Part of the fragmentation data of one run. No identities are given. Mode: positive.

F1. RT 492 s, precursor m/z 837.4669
m/e       Abund
-------------------
142.998   0.05
177.114   0.04
207.011   0.05
236.048   0.05
236.960   0.04
271.077   0.04
309.125   0.05
327.177   0.06
494.340   0.05
630.470   0.04
650.418   0.06
664.359   0.04
683.367   0.04
703.275   0.05
705.380   0.10
706.390   0.04
717.508   0.28
718.516   0.08
735.526   0.18
736.525   0.35
737.530   0.20
738.535   0.20
749.402   0.09
750.399   0.11
771.940   0.05
827.046   0.05
834.382   0.06
837.461   1.00

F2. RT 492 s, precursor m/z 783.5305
m/e       Abund
-------------------
131.073   0.06
184.881   0.05
296.899   0.05
335.130   0.04
337.116   0.04
338.110   0.04
365.225   0.05
398.957   0.05
559.389   0.04
577.458   0.05
590.367   0.05
656.527   0.04
686.354   0.05
686.540   0.81
687.544   0.45
688.543   0.22
689.574   0.05
691.497   1.00
692.494   0.11
707.482   0.07
766.487   0.05

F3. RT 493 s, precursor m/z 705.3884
m/e       Abund
-------------------
151.035   0.02
191.068   0.02
195.059   0.03
211.249   0.02
239.089   0.03
265.103   0.02
283.115   0.02
288.146   0.02
300.059   0.02
309.195   0.02
343.316   0.02
359.220   0.01
365.136   0.12
366.134   0.04
375.193   0.01
405.300   0.01
453.373   0.02
542.429   0.02
581.464   0.02
585.435   0.21
586.436   0.09
587.433   0.02
605.450   0.02
617.345   0.02
625.493   0.03
626.490   0.02
626.519   0.04
705.384   1.00

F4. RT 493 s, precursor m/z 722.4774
m/e       Abund
-------------------
123.941   0.05
124.083   0.05
210.014   0.05
315.185   0.06
365.137   0.05
366.156   0.05
568.284   0.05
598.493   0.07
625.143   0.06
625.491   0.13
626.517   0.28
637.226   0.06
642.418   0.06
642.513   1.00
643.515   0.29
644.378   0.05
644.519   0.17
647.470   0.23
720.502   0.05

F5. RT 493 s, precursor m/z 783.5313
m/e       Abund
-------------------
231.186   0.07
232.910   0.06
261.208   0.07
331.174   0.06
343.306   0.06
365.149   0.06
371.237   0.06
409.270   0.06
409.804   0.06
500.388   0.05
504.331   0.06
531.408   0.05
603.550   0.06
630.848   0.06
663.435   0.05
686.540   1.00
687.545   0.23
687.638   0.06
688.542   0.14
689.535   0.05
691.496   0.82
692.520   0.05
707.467   0.05
780.509   0.05

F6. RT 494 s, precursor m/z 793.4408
m/e       Abund
-------------------
149.054   0.02
159.089   0.03
169.982   0.02
177.114   0.02
193.041   0.02
199.163   0.02
222.144   0.03
237.070   0.03
252.156   0.03
261.706   0.03
282.956   0.03
283.113   0.03
353.295   0.02
516.744   0.03
592.717   0.03
673.487   0.19
674.489   0.13
675.486   0.02
691.491   0.11
692.509   0.06
693.506   0.09
694.504   0.04
705.394   0.03
713.535   0.04
740.619   0.03
791.560   0.04
791.632   0.03
793.435   1.00

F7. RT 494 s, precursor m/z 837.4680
m/e       Abund
-------------------
184.128   0.05
223.100   0.04
263.052   0.05
267.118   0.04
355.042   0.04
497.422   0.05
499.508   0.04
521.810   0.04
537.245   0.04
537.365   0.04
617.334   0.04
714.574   0.04
714.865   0.04
717.515   0.31
718.513   0.15
730.632   0.04
735.522   0.06
736.523   0.19
737.419   0.04
737.529   0.15
749.415   0.05
750.423   0.04
751.403   0.07
757.562   0.05
757.635   0.04
834.962   0.04
835.433   0.04
837.462   1.00

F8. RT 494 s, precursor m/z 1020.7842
m/e       Abund
-------------------
110.103   0.06
115.079   0.05
115.111   0.06
173.152   0.08
209.105   0.05
231.195   0.08
289.234   0.04
582.472   0.06
699.353   0.05
750.415   0.05
793.431   0.03
794.448   0.04
833.595   0.05
881.478   0.05
927.624   0.04
1003.751  0.07
1004.742  0.06
1017.142  0.05
1020.778  1.00

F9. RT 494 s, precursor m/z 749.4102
m/e       Abund
-------------------
164.093   0.03
173.158   0.05
185.130   0.03
215.171   0.04
231.192   0.05
257.143   0.03
267.167   0.04
290.240   0.04
298.178   0.04
298.738   0.04
298.944   0.03
301.721   0.04
327.224   0.03
330.260   0.03
361.265   0.03
373.251   0.03
487.324   0.03
493.865   0.04
586.495   0.03
629.459   0.19
630.466   0.11
631.455   0.03
647.466   0.03
648.479   0.04
738.537   0.04
743.560   0.04
744.097   0.03
749.408   1.00

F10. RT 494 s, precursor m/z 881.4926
m/e       Abund
-------------------
175.138   0.08
203.128   0.08
284.996   0.07
353.145   0.07
617.952   0.08
736.415   0.08
758.591   0.14
758.631   0.07
761.538   0.12
762.544   0.11
763.565   0.05
779.554   0.06
780.549   0.35
781.561   0.28
793.452   0.10
795.440   0.06
801.595   0.10
802.597   0.06
829.960   0.07
879.698   0.04
881.483   1.00

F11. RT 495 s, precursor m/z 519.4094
m/e       Abund
-------------------
115.077   0.11
115.112   0.19
117.091   0.13
173.152   0.39
174.156   0.07
175.136   0.10
214.159   0.09
231.196   0.28
233.176   0.08
234.183   0.10
241.204   0.09
243.178   0.11
269.718   0.18
270.220   0.14
272.191   0.10
289.237   0.12
292.220   0.08
298.740   0.20
301.221   0.22
463.366   0.07
510.891   1.00
511.393   0.82
511.897   0.38
512.393   0.08
513.369   0.54
513.872   0.40
514.375   0.20
519.405   0.74

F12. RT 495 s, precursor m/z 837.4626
m/e       Abund
-------------------
197.115   0.07
223.153   0.08
239.079   0.10
260.935   0.07
327.149   0.08
383.990   0.07
389.774   0.07
462.944   0.07
497.138   0.07
543.289   0.07
715.595   0.08
717.515   0.25
718.507   0.09
735.506   0.07
736.518   0.23
737.555   0.16
737.954   0.09
738.533   0.06
739.512   0.06
742.719   0.07
757.559   0.16
757.602   0.07
758.571   0.06
793.441   0.05
834.347   0.08
835.605   0.17
837.467   1.00

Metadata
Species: Homo sapiens
Acquired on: maXis
Sample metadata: material: skin swab
Project: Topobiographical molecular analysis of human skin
